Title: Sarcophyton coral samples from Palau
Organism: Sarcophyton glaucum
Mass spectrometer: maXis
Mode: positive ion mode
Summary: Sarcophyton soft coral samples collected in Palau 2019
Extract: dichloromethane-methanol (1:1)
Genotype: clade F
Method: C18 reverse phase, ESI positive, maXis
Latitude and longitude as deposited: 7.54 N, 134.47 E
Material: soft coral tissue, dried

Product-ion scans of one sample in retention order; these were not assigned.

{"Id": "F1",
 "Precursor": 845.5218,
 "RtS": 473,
 "x": [104.0719,107.0553,135.0906,146.9536,184.0517,196.0538,209.1341,331.2518,339.1846,373.2067,391.2406,425.2954,447.2138,448.2154,449.2695,467.2845,477.2483,513.3271,527.3017,528.3022,529.3088,530.3045,625.4265,657.5837,658.5885,731.5125,783.4998,785.4992,786.5046,787.5565,790.5730,841.5034,842.5055,843.5060,843.7142,845.5221],
 "relInt": [0.062,0.041,0.040,0.039,0.637,0.040,0.038,0.079,0.040,0.046,0.055,0.039,0.040,0.040,0.041,0.040,0.041,0.038,0.167,0.827,0.273,0.065,0.041,0.230,0.059,0.062,0.118,0.076,0.070,0.045,0.072,0.088,0.178,0.861,0.041,1.000]}

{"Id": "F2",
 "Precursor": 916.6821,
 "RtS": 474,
 "x": [86.0631,104.0758,105.0767,184.0524,333.2331,350.0290,368.0465,468.3127,492.3792,510.3889,511.3934,512.3943,548.5383,549.5361,567.2945,568.2916,572.2930,572.3446,573.3475,587.5416,625.2265,627.3160,628.3192,641.4190,697.4030,827.5682,845.5386,853.5383,854.5295,898.6765,899.6624,912.7344,913.5490,913.7289,914.5569,916.6835],
 "relInt": [0.043,0.478,0.029,0.229,0.102,0.030,0.029,0.038,0.055,0.417,0.163,0.031,0.047,0.028,0.074,0.037,0.023,0.087,0.027,0.029,0.030,0.132,0.062,0.024,0.024,0.028,0.023,0.036,0.023,0.119,0.030,0.038,0.217,0.060,0.135,1.000]}

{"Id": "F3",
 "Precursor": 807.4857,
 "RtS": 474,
 "x": [184.0524,196.0537,317.2048,339.1833,340.1888,391.2419,431.2502,432.2545,467.2716,525.2803,526.2832,527.2946,528.3037,667.6051,747.4619,748.4657,749.4682,750.4702,753.5179,805.4894,807.4846],
 "relInt": [0.277,0.038,0.021,0.166,0.043,0.024,0.128,0.054,0.030,0.042,0.025,0.107,0.098,0.023,1.000,0.526,0.133,0.050,0.021,0.032,0.192]}

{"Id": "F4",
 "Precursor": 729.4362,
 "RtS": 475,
 "x": [123.0880,175.0534,184.0521,321.3065,339.1825,340.1884,353.1995,354.2040,399.2071,400.2100,401.2138,727.4254,729.4352],
 "relInt": [0.015,0.038,0.099,0.030,0.049,0.015,0.253,0.076,0.724,0.186,0.023,0.019,1.000]}

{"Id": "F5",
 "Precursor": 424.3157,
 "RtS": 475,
 "x": [93.0382,107.0559,130.9692,137.0545,164.0809,173.0744,175.0876,191.0857,192.1147,220.1505,234.1155,251.1200,276.2076,290.2274,357.1723,360.3165,361.3135,409.2928,421.2527,424.3152],
 "relInt": [0.046,0.056,0.033,0.040,0.046,0.080,0.033,0.102,0.031,0.029,0.037,0.038,0.033,0.033,0.029,0.149,0.046,0.032,0.029,1.000]}

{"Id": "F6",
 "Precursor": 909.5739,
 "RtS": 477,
 "x": [104.0760,132.0755,184.0522,283.0029,390.0200,413.2216,431.3048,441.2176,459.2378,459.3057,460.3041,461.3099,473.2442,473.2939,501.2419,502.2460,518.4877,567.2935,568.2903,587.5461,627.3062,628.3257,755.4415,768.4905,849.5592,850.5595,851.5565,852.5630,853.5260,892.5457,905.5278,906.5311,906.7732,907.5330,907.6678,909.5753],
 "relInt": [0.099,0.041,0.015,0.023,0.030,0.014,0.018,0.020,0.016,0.268,0.037,0.017,0.055,0.024,0.076,0.030,0.013,0.043,0.014,0.017,0.049,0.013,0.017,0.015,0.076,0.033,0.081,0.024,0.033,0.013,0.068,0.143,0.015,0.048,0.015,1.000]}

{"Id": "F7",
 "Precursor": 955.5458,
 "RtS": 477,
 "x": [333.2322,339.1828,355.1743,390.0263,405.1301,517.2702,625.4239,626.4331,653.4263,679.3303,680.3414,681.3389,793.4944,794.4893,953.5897,955.5449],
 "relInt": [0.006,0.006,0.009,0.010,0.007,0.006,0.013,0.008,0.010,0.095,0.028,0.011,0.014,0.006,0.006,1.000]}

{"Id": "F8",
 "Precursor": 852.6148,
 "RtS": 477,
 "x": [85.0673,99.0847,109.0695,113.1009,127.1202,133.0735,141.1383,145.0773,155.1554,161.1080,184.0523,185.0526,197.2053,253.2736,309.3037,313.2634,333.1305,425.2980,428.3087,513.3334,525.2794,527.2977,528.2972,541.3635,569.3065,665.5945,667.6041,668.6059,669.6086,670.6124,813.5322,814.5338,815.5358,849.5090,850.5108,850.6698],
 "relInt": [0.069,0.036,0.023,0.026,0.034,0.033,0.077,0.029,0.025,0.031,0.378,0.027,0.023,0.029,0.035,0.029,0.029,0.065,0.064,0.023,0.054,0.212,0.134,0.043,0.036,0.065,1.000,0.621,0.152,0.034,0.462,0.271,0.064,0.170,0.054,0.028]}

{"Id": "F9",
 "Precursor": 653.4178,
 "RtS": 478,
 "x": [145.0743,158.9409,309.2066,323.1339,339.1828,341.1992,353.1980,355.1818,367.1793,368.1855,369.1890,595.3765,650.3738,651.4040,653.4178],
 "relInt": [0.015,0.012,0.013,0.017,0.035,0.012,0.021,0.023,0.569,0.143,0.020,0.012,0.014,0.034,1.000]}

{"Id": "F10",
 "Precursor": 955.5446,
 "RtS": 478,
 "x": [184.0526,333.2315,347.0845,355.1777,390.0244,437.1912,438.1950,517.2753,541.3723,542.3713,625.4287,639.4081,653.4170,679.3335,680.3358,681.3410,793.4901,794.4911,953.5322,953.6299,955.5458],
 "relInt": [0.007,0.012,0.008,0.012,0.010,0.005,0.005,0.008,0.014,0.006,0.007,0.006,0.007,0.124,0.045,0.010,0.017,0.011,0.005,0.006,1.000]}

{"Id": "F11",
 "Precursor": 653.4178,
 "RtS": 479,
 "x": [84.9954,95.0555,147.0905,149.0720,161.1138,175.0522,203.0883,205.0651,207.1538,227.1587,259.1115,277.1678,283.2496,309.1212,319.1824,323.1837,329.1719,339.1823,340.1886,341.1989,349.1911,353.2012,355.1809,365.1671,367.1814,368.1824,369.1903,373.1176,403.2673,541.3608,593.3035,611.3076,650.3801,651.4033,651.4963,653.4196],
 "relInt": [0.046,0.082,0.053,0.059,0.059,0.084,0.049,0.052,0.091,0.044,0.074,0.051,0.049,0.065,0.054,0.060,0.057,0.079,0.050,0.164,0.045,0.123,0.059,0.046,0.553,0.205,0.081,0.045,0.058,0.098,0.044,0.044,0.123,0.147,0.063,1.000]}

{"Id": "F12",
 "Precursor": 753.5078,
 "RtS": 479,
 "x": [91.0211,109.0709,119.0556,121.0713,133.0761,175.0531,184.0523,189.1443,203.1602,269.2111,294.3034,307.2882,319.2161,330.2703,339.1817,340.1880,361.2661,362.2657,363.2708,392.2852,393.2873,433.2674,434.2661,437.1881,451.2705,465.2565,466.2699,467.2727,468.2764,469.2742,541.3677,611.5365,750.4775,751.4921,751.5894,753.5094],
 "relInt": [0.035,0.032,0.042,0.034,0.053,0.031,0.135,0.035,0.034,0.054,0.048,0.080,0.041,0.058,0.138,0.053,0.612,0.084,0.044,0.157,0.036,0.031,0.037,0.032,0.029,0.128,0.031,1.000,0.294,0.057,0.037,0.054,0.191,0.220,0.031,0.621]}

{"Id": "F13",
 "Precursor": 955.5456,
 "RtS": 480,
 "x": [184.0491,339.1808,355.1735,390.0259,437.1877,440.3095,541.3699,542.3735,623.4070,625.4180,626.4242,641.4151,653.3153,654.3177,655.3185,679.3226,705.3483,706.3546,707.3549,793.4874,794.5059,953.5525,955.5444],
 "relInt": [0.010,0.005,0.008,0.013,0.009,0.013,0.033,0.010,0.007,0.008,0.006,0.015,0.069,0.027,0.006,0.012,0.026,0.013,0.010,0.009,0.007,0.005,1.000]}

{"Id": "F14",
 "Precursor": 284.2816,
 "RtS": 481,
 "x": [69.0329,81.0379,91.0207,93.0380,105.0374,107.0548,109.0669,117.0407,119.0548,121.0732,123.0875,129.0402,133.0747,143.0601,147.0559,147.0934,148.9891,149.1061,157.0772,159.0950,169.0786,170.0786,171.0930,173.1088,175.0906,185.1103,199.1334,215.1575,227.1618,230.8487,234.8820,240.2531,284.2817],
 "relInt": [0.028,0.040,0.038,0.047,0.063,0.059,0.033,0.033,0.038,0.033,0.028,0.030,0.044,0.060,0.049,0.109,0.038,0.070,0.082,0.051,0.035,0.030,0.066,0.093,0.028,0.037,0.040,0.029,0.042,0.040,0.035,0.084,1.000]}

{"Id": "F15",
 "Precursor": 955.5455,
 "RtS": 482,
 "x": [81.0350,159.0954,163.0342,184.0501,205.1389,307.2180,308.2116,339.1918,355.1840,357.1827,390.0240,437.1888,440.3122,527.2990,541.3697,542.3231,542.3717,543.3701,623.4070,625.4254,626.4357,639.2229,641.4161,642.4068,653.3175,653.4172,654.3165,679.3367,705.3482,706.3629,759.5293,793.4924,794.4727,952.6457,953.6069,955.5446],
 "relInt": [0.006,0.009,0.007,0.007,0.005,0.007,0.006,0.009,0.016,0.007,0.010,0.020,0.066,0.006,0.139,0.006,0.044,0.006,0.006,0.020,0.007,0.007,0.018,0.008,0.053,0.007,0.022,0.012,0.036,0.011,0.006,0.014,0.006,0.007,0.013,1.000]}

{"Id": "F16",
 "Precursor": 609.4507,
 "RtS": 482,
 "x": [91.0218,93.0350,105.0412,107.0534,109.0707,119.0547,121.0725,131.0580,133.0744,135.0892,145.0743,147.0926,149.1059,157.0785,169.0778,171.0949,173.1077,185.1116,199.1257,201.1451,223.1178,269.2130,277.1662,285.2131,307.2133,308.2167,309.2391,355.1763,359.2462,437.2314,517.3954,541.3685,542.3735,543.3755,607.3820,609.4448],
 "relInt": [0.043,0.071,0.043,0.063,0.075,0.052,0.083,0.090,0.051,0.091,0.102,0.091,0.059,0.073,0.058,0.064,0.052,0.069,0.056,0.054,0.048,0.042,0.043,0.045,0.378,0.054,0.053,0.060,0.101,0.048,0.043,1.000,0.505,0.072,0.052,0.141]}

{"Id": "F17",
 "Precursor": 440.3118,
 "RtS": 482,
 "x": [107.0531,124.0084,124.9702,180.0708,215.1589,235.1150,374.2693,376.3086,377.3121,425.2852,437.2006,438.1931,440.3111],
 "relInt": [0.031,0.244,0.035,0.034,0.031,0.038,0.027,0.294,0.062,0.045,0.036,0.043,1.000]}

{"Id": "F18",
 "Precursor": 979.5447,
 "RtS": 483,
 "x": [104.0769,145.0244,169.1720,171.0956,184.0519,221.1001,231.0804,272.1207,283.0052,339.1975,360.2529,405.1269,541.3629,542.4036,543.2870,543.3779,623.4153,625.4227,626.4237,640.3959,641.4099,642.4426,677.3121,678.3189,679.3204,683.4304,705.3460,706.3508,707.3433,817.4930,918.5629,975.6494,976.6583,977.5858,977.6478,979.5443],
 "relInt": [0.006,0.006,0.006,0.006,0.016,0.005,0.006,0.005,0.006,0.006,0.006,0.010,0.022,0.005,0.006,0.006,0.008,0.041,0.015,0.005,0.007,0.006,0.076,0.032,0.006,0.006,0.058,0.023,0.006,0.019,0.006,0.011,0.010,0.009,0.010,1.000]}

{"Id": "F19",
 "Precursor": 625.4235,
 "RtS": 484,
 "x": [338.1761,339.1829,340.1861,393.9628,455.9829,475.9897,477.9861,540.0032,541.0075,558.0139,622.0286,623.0319,623.4087,625.4217],
 "relInt": [0.045,0.212,0.048,0.029,0.023,0.025,0.047,0.118,0.034,0.047,1.000,0.236,0.033,0.210]}

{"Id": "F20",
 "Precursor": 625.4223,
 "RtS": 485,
 "x": [331.9452,338.1754,339.1823,340.1872,393.9640,415.9672,455.9810,475.9879,477.9856,540.0032,541.0071,558.0146,622.0285,623.0316,623.4052,625.4225],
 "relInt": [0.021,0.066,0.201,0.043,0.029,0.021,0.022,0.027,0.046,0.134,0.027,0.048,1.000,0.241,0.064,0.167]}

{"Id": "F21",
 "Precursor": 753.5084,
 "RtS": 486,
 "x": [93.0366,119.0562,121.0723,129.0248,157.0775,184.0531,203.1595,269.2188,294.3032,307.2880,319.2107,320.2147,339.1831,340.1883,361.2646,362.2694,363.2733,365.1988,392.2846,393.1917,393.2933,397.2325,435.2838,436.2775,449.2558,465.2568,466.2597,467.2719,468.2770,469.2798,470.2826,611.5401,750.4812,750.5837,751.4927,753.5099],
 "relInt": [0.022,0.024,0.028,0.020,0.022,0.084,0.048,0.026,0.029,0.032,0.044,0.019,0.189,0.043,0.304,0.094,0.021,0.029,0.096,0.025,0.018,0.054,0.030,0.021,0.021,0.583,0.166,0.794,0.335,0.046,0.028,0.031,0.043,0.029,0.340,1.000]}

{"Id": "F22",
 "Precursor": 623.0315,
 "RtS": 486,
 "x": [267.9267,289.9288,291.9251,331.9431,339.1832,340.1854,351.9505,373.9559,393.9619,413.9693,415.9663,416.9544,455.9814,457.9803,475.9892,477.9854,540.0037,541.0057,545.2502,558.0143,559.0175,623.0322],
 "relInt": [0.034,0.040,0.039,0.097,0.397,0.078,0.064,0.038,0.157,0.098,0.101,0.037,0.194,0.045,0.164,0.311,0.784,0.094,0.044,0.276,0.039,1.000]}

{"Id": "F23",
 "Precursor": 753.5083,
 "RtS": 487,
 "x": [95.0520,129.0273,133.0723,171.0917,184.0534,203.1593,269.2112,294.3031,297.1372,307.2879,319.2127,320.2120,333.2300,339.1817,340.1874,361.2646,362.2661,392.2830,435.2829,465.2574,466.2611,467.2723,468.2765,469.2822,750.4767,751.4922,753.5089],
 "relInt": [0.019,0.020,0.022,0.024,0.075,0.044,0.027,0.043,0.021,0.035,0.101,0.036,0.023,0.089,0.030,0.327,0.051,0.083,0.020,0.191,0.070,0.944,0.354,0.074,0.040,0.199,1.000]}

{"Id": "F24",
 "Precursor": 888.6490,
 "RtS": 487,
 "x": [86.0614,104.0756,107.0554,154.9905,184.0517,185.0528,207.9784,264.2586,305.9675,341.1977,368.0400,467.2697,482.3604,483.3593,492.3808,510.3884,511.3910,518.4910,519.4944,520.5060,521.5139,544.3134,545.3167,572.3434,641.4136,683.5898,701.6102,702.6097,703.6232,753.5079,870.6476,871.6406,885.5704,886.5750,886.6176,888.6506],
 "relInt": [0.027,0.380,0.021,0.024,0.263,0.025,0.041,0.037,0.038,0.022,0.057,0.028,0.267,0.058,0.035,0.274,0.051,0.041,0.022,0.122,0.033,0.054,0.023,0.043,0.030,0.025,0.135,0.065,0.025,0.038,0.123,0.049,0.023,0.033,0.048,1.000]}

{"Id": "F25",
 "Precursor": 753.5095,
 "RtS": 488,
 "x": [184.0515,203.1614,294.3037,297.1353,307.2862,319.2126,320.2190,339.1854,361.2641,362.2653,392.2841,393.2853,465.2548,467.2722,468.2769,469.2822,750.4845,751.4933,753.5077],
 "relInt": [0.047,0.028,0.023,0.026,0.026,0.098,0.025,0.024,0.177,0.049,0.063,0.025,0.078,1.000,0.366,0.076,0.058,0.083,0.867]}

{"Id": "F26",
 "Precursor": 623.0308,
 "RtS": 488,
 "x": [289.9288,309.2072,331.9423,339.1830,340.1877,351.9499,393.9615,395.9611,413.9715,415.9676,455.9816,457.9758,475.9881,477.9850,478.9885,540.0036,541.0049,558.0150,559.0182,623.0308],
 "relInt": [0.049,0.065,0.094,0.510,0.096,0.092,0.157,0.054,0.120,0.122,0.182,0.048,0.182,0.348,0.041,0.749,0.102,0.305,0.039,1.000]}

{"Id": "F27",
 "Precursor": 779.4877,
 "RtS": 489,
 "x": [184.0522,185.0563,186.0582,196.0526,301.2008,353.2002,354.2050,365.2004,389.2937,390.3024,449.2614,450.2650,451.2660,638.3886,695.4278,696.4368,775.5961,776.5989,776.6591,779.4885],
 "relInt": [0.208,0.047,0.012,0.022,0.027,0.159,0.047,0.025,0.036,0.014,0.541,0.166,0.038,0.019,0.040,0.022,0.017,0.030,0.023,1.000]}

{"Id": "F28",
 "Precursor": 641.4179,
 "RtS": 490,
 "x": [107.0571,262.2373,264.2529,280.2533,309.2063,325.2072,339.1819,341.1998,353.1659,354.1694,355.1786,356.1832,357.1890,500.4800,501.4820,502.4959,518.4899,519.4973,520.5032,639.4049,641.4183],
 "relInt": [0.018,0.087,0.066,0.047,0.022,0.017,0.044,0.019,0.045,0.016,0.809,0.180,0.044,0.120,0.041,0.090,0.141,0.040,0.106,0.096,1.000]}

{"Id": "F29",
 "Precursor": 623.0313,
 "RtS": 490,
 "x": [287.9340,289.9307,331.9433,333.9386,338.1725,339.1846,340.1879,349.9556,351.9497,352.9377,393.9616,413.9688,415.9667,455.9816,457.9766,475.9891,477.9848,540.0031,541.0051,558.0142,607.4139,623.0315],
 "relInt": [0.045,0.053,0.084,0.039,0.043,0.215,0.092,0.037,0.064,0.036,0.147,0.097,0.105,0.109,0.064,0.146,0.362,0.743,0.096,0.262,0.046,1.000]}

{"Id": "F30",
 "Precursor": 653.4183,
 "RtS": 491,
 "x": [367.1790,368.1828,369.1876,653.4183],
 "relInt": [1.000,0.228,0.033,0.269]}

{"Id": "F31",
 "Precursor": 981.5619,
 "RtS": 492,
 "x": [333.2328,347.0851,355.1775,517.2711,653.4172,654.4253,679.3311,680.3344,681.3506,705.3476,706.3566,819.5044,820.5105,981.5606],
 "relInt": [0.007,0.005,0.006,0.006,0.007,0.005,0.067,0.028,0.008,0.026,0.011,0.010,0.006,1.000]}

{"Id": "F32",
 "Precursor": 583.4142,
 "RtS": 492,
 "x": [107.0542,119.0562,121.0731,131.0586,133.0739,143.0591,145.0749,147.0912,157.0773,159.0940,161.1087,165.0671,169.0780,171.0940,173.1093,183.0954,185.1111,194.0894,195.0970,197.1125,199.1280,207.0974,209.1129,211.1278,217.1396,221.1150,222.1180,223.1296,247.1326,249.1467,257.1759,261.1461,275.1661,331.2334,487.3164,581.4195],
 "relInt": [0.567,1.000,0.578,0.363,0.894,0.451,0.913,0.671,0.905,0.562,0.429,0.312,0.444,0.591,0.896,0.424,0.515,0.324,0.395,0.638,0.607,0.419,0.607,0.355,0.444,0.549,0.301,0.453,0.469,0.496,0.343,0.442,0.433,0.316,0.365,0.628]}

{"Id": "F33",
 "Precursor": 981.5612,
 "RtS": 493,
 "x": [333.2316,334.2331,517.2704,679.3320,680.3340,681.3391,705.3496,706.3515,819.5125,820.5159,981.5605],
 "relInt": [0.009,0.005,0.007,0.089,0.031,0.008,0.032,0.016,0.013,0.006,1.000]}

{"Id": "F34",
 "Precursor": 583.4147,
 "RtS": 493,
 "x": [105.0380,107.0556,119.0565,121.0728,131.0586,133.0744,143.0594,145.0752,147.0919,157.0769,158.0832,159.0934,165.0676,169.0794,171.0934,173.1105,181.0796,183.0956,185.1101,195.0971,197.1131,199.1279,207.0978,209.1129,211.1286,221.1159,223.1306,235.1310,237.1460,247.1329,249.1484,261.1493,263.1648,265.1820,275.1661,283.1930],
 "relInt": [0.290,0.321,0.681,0.506,0.321,0.446,0.430,0.693,0.338,1.000,0.265,0.521,0.245,0.506,0.641,0.655,0.284,0.611,0.427,0.516,0.486,0.428,0.346,0.722,0.333,0.388,0.389,0.465,0.277,0.269,0.352,0.393,0.254,0.257,0.469,0.296]}

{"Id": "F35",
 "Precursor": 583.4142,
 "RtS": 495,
 "x": [105.0389,107.0548,119.0562,121.0729,131.0578,133.0736,143.0590,145.0753,147.0919,157.0768,158.0821,159.0931,169.0785,171.0938,173.1103,181.0786,183.0958,185.1104,194.0874,195.0961,197.1118,199.1280,207.0970,209.1130,210.1186,211.1283,221.1151,223.1300,233.1138,235.1307,237.1460,247.1317,249.1482,261.1481,275.1655,283.1913],
 "relInt": [0.310,0.383,0.784,0.430,0.399,0.496,0.523,0.792,0.305,1.000,0.266,0.520,0.453,0.592,0.600,0.261,0.589,0.426,0.237,0.546,0.437,0.522,0.349,0.697,0.247,0.307,0.322,0.397,0.238,0.302,0.278,0.299,0.322,0.290,0.425,0.304]}

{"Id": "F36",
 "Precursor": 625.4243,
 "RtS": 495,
 "x": [339.1829,340.1863,393.9642,455.9839,475.9905,477.9857,540.0045,541.0067,558.0163,622.0292,623.0322,623.4056,625.4235],
 "relInt": [0.124,0.021,0.029,0.028,0.027,0.044,0.133,0.029,0.037,1.000,0.238,0.060,0.161]}

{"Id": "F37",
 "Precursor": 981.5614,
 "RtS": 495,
 "x": [145.0757,158.9440,334.2383,339.1842,340.1979,355.1759,377.1439,397.2043,423.3015,560.4150,601.4295,623.3939,625.4154,626.4260,656.4135,665.4279,670.4422,679.3267,680.2737,680.3345,683.3915,705.3450,780.4476,819.5224,839.4811,840.5120,978.7341,979.6047,979.6555,981.5583],
 "relInt": [0.014,0.011,0.013,0.011,0.010,0.016,0.013,0.011,0.012,0.011,0.018,0.024,0.028,0.021,0.014,0.015,0.010,0.077,0.010,0.029,0.010,0.026,0.012,0.019,0.012,0.010,0.022,0.022,0.035,1.000]}

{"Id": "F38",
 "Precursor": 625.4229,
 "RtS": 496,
 "x": [339.1834,340.1864,393.9637,415.9640,455.9841,475.9931,477.9860,540.0034,541.0079,558.0118,622.0286,623.0320,623.4074,625.4219],
 "relInt": [0.157,0.042,0.036,0.021,0.034,0.027,0.039,0.139,0.027,0.040,1.000,0.261,0.074,0.158]}

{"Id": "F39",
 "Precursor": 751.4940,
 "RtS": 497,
 "x": [184.0520,307.2869,319.2161,339.1826,361.2640,362.2687,392.2852,465.2547,466.2611,467.2719,468.2745,469.2796,485.2808,749.4779,751.4929],
 "relInt": [0.199,0.021,0.035,0.078,0.168,0.053,0.041,0.084,0.037,1.000,0.307,0.048,0.029,0.058,0.251]}

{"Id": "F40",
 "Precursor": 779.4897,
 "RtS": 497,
 "x": [104.0747,107.0558,124.9687,133.0737,135.0904,145.0724,159.0929,161.1069,168.0543,168.1145,184.0523,185.0545,186.0550,196.0517,301.2058,307.2853,339.1835,349.1555,353.1961,354.2090,355.1825,355.2081,361.2681,365.2016,387.2833,389.2962,390.2948,392.2806,449.2589,450.2625,641.4163,775.5913,776.6547,777.4730,777.6534,779.4919],
 "relInt": [0.034,0.025,0.042,0.029,0.030,0.026,0.026,0.025,0.022,0.022,1.000,0.132,0.039,0.076,0.041,0.025,0.022,0.030,0.066,0.052,0.030,0.030,0.029,0.024,0.022,0.137,0.031,0.049,0.445,0.160,0.037,0.055,0.087,0.055,0.022,0.283]}
